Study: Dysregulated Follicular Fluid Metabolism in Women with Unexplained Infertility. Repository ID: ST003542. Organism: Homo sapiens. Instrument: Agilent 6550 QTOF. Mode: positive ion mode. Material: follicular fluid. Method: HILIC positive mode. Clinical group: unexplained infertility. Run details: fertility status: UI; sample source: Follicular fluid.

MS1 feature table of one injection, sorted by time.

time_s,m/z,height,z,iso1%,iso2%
273,241.1461,8.0e3,-,-,-
273,112.1109,7.8e3,-,-,-
273,453.2748,7.8e3,-,-,-
273,423.1671,7.2e3,-,-,-
273,276.0866,6.2e3,-,-,-
273,143.1160,6.2e3,-,-,-
273,305.1110,6.0e3,-,-,-
273,298.1775,5.7e3,-,-,-
273,454.2743,4.6e3,-,-,-
273,234.0748,4.1e3,-,-,-
273,211.1526,4.1e3,-,-,-
273,440.2505,4.1e3,-,-,-
273,774.5938,4.0e3,-,-,-
273,100.1108,3.9e3,-,-,-
273,319.1280,3.6e3,-,-,-
273,323.1741,3.5e3,-,-,-
273,225.1308,3.4e3,-,-,-
273,224.1285,3.4e3,-,-,-
273,402.1623,3.3e3,-,-,-
273,388.1469,3.1e3,-,-,-
273,204.0668,3.1e3,-,-,-
273,576.2761,2.9e3,-,-,-
273,159.0449,2.9e3,-,-,-
273,211.1896,2.8e3,-,-,-
273,367.2317,2.8e3,-,-,-
273,209.1738,2.8e3,-,-,-
273,270.1895,2.8e3,-,-,-
273,397.2085,2.7e3,-,-,-
273,115.1218,2.7e3,-,-,-
273,317.1116,2.5e3,-,-,-
273,253.1624,2.3e3,-,-,-
273,419.2275,2.2e3,-,-,-
277,131.1162,8.2e3,-,-,-
277,760.5769,7.5e3,1,44,-
277,369.2148,7.0e3,-,-,-
277,312.2135,6.8e3,-,-,-
277,784.5771,6.0e3,1,48,-
277,509.3112,5.3e3,-,-,-
277,808.5761,5.1e3,1,43,-
277,438.2713,4.7e3,-,-,-
277,780.5437,4.6e3,-,-,-
277,104.0693,4.6e3,-,-,-
277,810.5926,4.4e3,1,63,-
277,393.2118,4.1e3,-,-,-
277,383.2322,4.0e3,-,-,-
277,268.1720,3.9e3,-,-,-
277,367.2351,3.9e3,-,-,-
277,355.3648,3.9e3,-,-,-
277,806.5602,3.8e3,-,-,-
277,348.1544,3.7e3,-,-,-
277,197.1371,3.5e3,-,-,-
277,379.1977,3.4e3,-,-,-
277,213.1687,3.3e3,-,-,-
277,746.5609,3.2e3,-,-,-
277,362.1705,3.1e3,-,-,-
277,253.1067,3.0e3,-,-,-
277,339.2043,3.0e3,-,-,-
277,419.1912,3.0e3,-,-,-
277,836.6077,2.8e3,-,-,-
277,812.6077,2.8e3,-,-,-
277,309.1472,2.7e3,-,-,-
277,433.2070,2.6e3,-,-,-
277,307.1657,2.6e3,-,-,-
277,324.1888,2.6e3,-,-,-
277,376.1482,2.6e3,-,-,-
277,289.1206,2.6e3,-,-,-
277,254.1060,2.4e3,-,-,-
277,406.2153,2.4e3,-,-,-
277,282.1882,2.2e3,-,-,-
277,366.1774,2.0e3,-,-,-
281,576.3106,8.6e3,-,-,-
281,481.3121,8.0e3,-,-,-
281,358.2553,7.5e3,-,-,-
281,590.3226,7.2e3,-,-,-
281,462.2327,6.9e3,-,-,-
281,311.2099,6.8e3,-,-,-
281,809.6448,6.8e3,-,-,-
281,835.6582,6.7e3,-,-,-
281,171.1564,6.4e3,-,-,-
281,517.2749,6.3e3,-,-,-
281,351.2033,4.9e3,-,-,-
281,212.1840,4.8e3,-,-,-
281,365.2164,4.8e3,-,-,-
281,495.2924,4.7e3,-,-,-
281,476.2492,4.7e3,-,-,-
281,623.3878,4.7e3,-,-,-
281,424.2567,4.7e3,-,-,-
281,422.2388,4.5e3,-,-,-
281,645.3686,4.5e3,-,-,-
281,554.3288,4.5e3,-,-,-
281,631.3522,4.2e3,-,-,-
281,446.2381,3.7e3,-,-,-
281,588.3126,3.6e3,-,-,-
281,323.2080,3.6e3,-,-,-
281,505.2065,3.5e3,-,-,-
281,484.2974,3.5e3,-,-,-
281,531.2901,3.5e3,-,-,-
281,609.3702,3.3e3,-,-,-
281,507.2899,3.3e3,-,-,-
281,580.3493,3.1e3,-,-,-
281,232.2108,3.1e3,-,-,-
281,407.1929,3.0e3,-,-,-
281,602.3249,3.0e3,-,-,-
281,452.2502,2.7e3,-,-,-
281,504.3010,2.6e3,-,-,-
281,140.1165,2.6e3,-,-,-
281,464.2492,2.5e3,-,-,-
281,547.2854,2.5e3,-,-,-
281,256.1740,2.3e3,-,-,-
281,462.2703,2.3e3,-,-,-
281,440.2813,2.2e3,-,-,-
281,476.3022,2.2e3,-,-,-
281,297.2368,2.1e3,-,-,-
281,394.2116,2.0e3,-,-,-
285,675.5371,8.9e3,-,-,-
285,552.3498,7.1e3,1,51,-
285,453.1635,7.0e3,-,-,-
285,759.6298,6.3e3,-,-,-
285,701.4049,5.8e3,1,64,-
285,633.3656,5.5e3,-,-,-
285,139.0487,5.4e3,-,-,-
285,574.3333,5.3e3,-,-,-
285,611.3863,5.0e3,-,-,-
285,502.3219,4.8e3,-,-,-
285,459.2448,4.5e3,-,-,-
285,801.6761,4.5e3,-,-,-
285,690.3885,3.8e3,-,-,-
285,704.4035,3.7e3,-,-,-
285,222.0297,3.4e3,-,-,-
285,506.3516,3.4e3,-,-,-
285,128.1170,3.2e3,-,-,-
285,460.2524,3.2e3,-,-,-
285,554.3621,3.1e3,-,-,-
285,466.2778,3.0e3,-,-,-
285,533.3016,3.0e3,-,-,-
285,682.4285,2.7e3,-,-,-
285,432.2717,2.7e3,-,-,-
285,377.2224,2.6e3,-,-,-
285,321.0839,2.5e3,-,-,-
285,407.2380,2.5e3,-,-,-
285,492.3005,2.4e3,-,-,-
285,325.2289,2.3e3,-,-,-
285,668.4081,2.2e3,-,-,-
285,539.3345,2.0e3,-,-,-
288,319.0579,8.8e3,-,-,-
288,603.5177,5.4e3,-,-,-
288,572.3641,5.3e3,-,-,-
288,851.6325,5.2e3,-,-,-
288,283.0998,4.9e3,-,-,-
288,516.3017,3.5e3,-,-,-
288,284.1446,3.0e3,-,-,-
288,853.6455,2.7e3,-,-,-
288,592.3405,2.6e3,-,-,-
288,407.2332,2.6e3,-,-,-
291,142.0631,9.0e3,-,-,-
291,112.8944,6.0e3,-,-,-
291,608.3054,5.2e3,-,-,-
291,198.0295,5.1e3,-,-,-
291,160.0738,4.2e3,-,-,-
291,633.4420,3.5e3,-,-,-
291,796.5135,3.5e3,-,-,-
291,550.3760,3.4e3,-,-,-
291,264.8417,2.9e3,-,-,-
291,635.3890,2.9e3,-,-,-
291,114.8914,2.9e3,-,-,-
291,533.3383,2.7e3,-,-,-
291,504.3335,2.5e3,-,-,-
291,308.1811,2.5e3,-,-,-
291,340.2780,2.4e3,-,-,-
296,549.3159,4.8e3,-,-,-
296,626.2789,3.3e3,-,-,-
296,459.3014,3.1e3,-,-,-
296,478.2101,2.6e3,-,-,-
299,508.3701,8.9e3,-,-,-
299,265.0212,7.2e3,-,-,-
299,164.9324,4.5e3,-,-,-
299,561.3696,2.4e3,-,-,-
302,577.3776,7.4e3,1,40,-
302,706.3658,4.5e3,-,-,-
302,120.0645,4.2e3,-,-,-
302,590.3130,4.1e3,-,-,-
302,336.0672,4.0e3,-,-,-
302,720.3806,3.7e3,-,-,-
302,342.1674,3.5e3,-,-,-
302,661.3454,3.2e3,-,-,-
302,647.3426,3.0e3,-,-,-
302,775.4257,2.9e3,-,-,-
302,663.3352,2.8e3,-,-,-
302,834.4604,2.7e3,-,-,-
306,122.9229,8.9e3,-,-,-
306,290.8445,8.7e3,-,-,-
306,339.3698,6.8e3,-,-,-
306,464.2285,6.4e3,-,-,-
306,274.8703,5.1e3,-,-,-
306,206.8836,4.9e3,-,-,-
306,336.1324,4.7e3,-,-,-
306,704.3929,4.0e3,-,-,-
306,820.4480,2.7e3,-,-,-
306,292.8432,2.7e3,-,-,-
306,777.4276,2.4e3,-,-,-
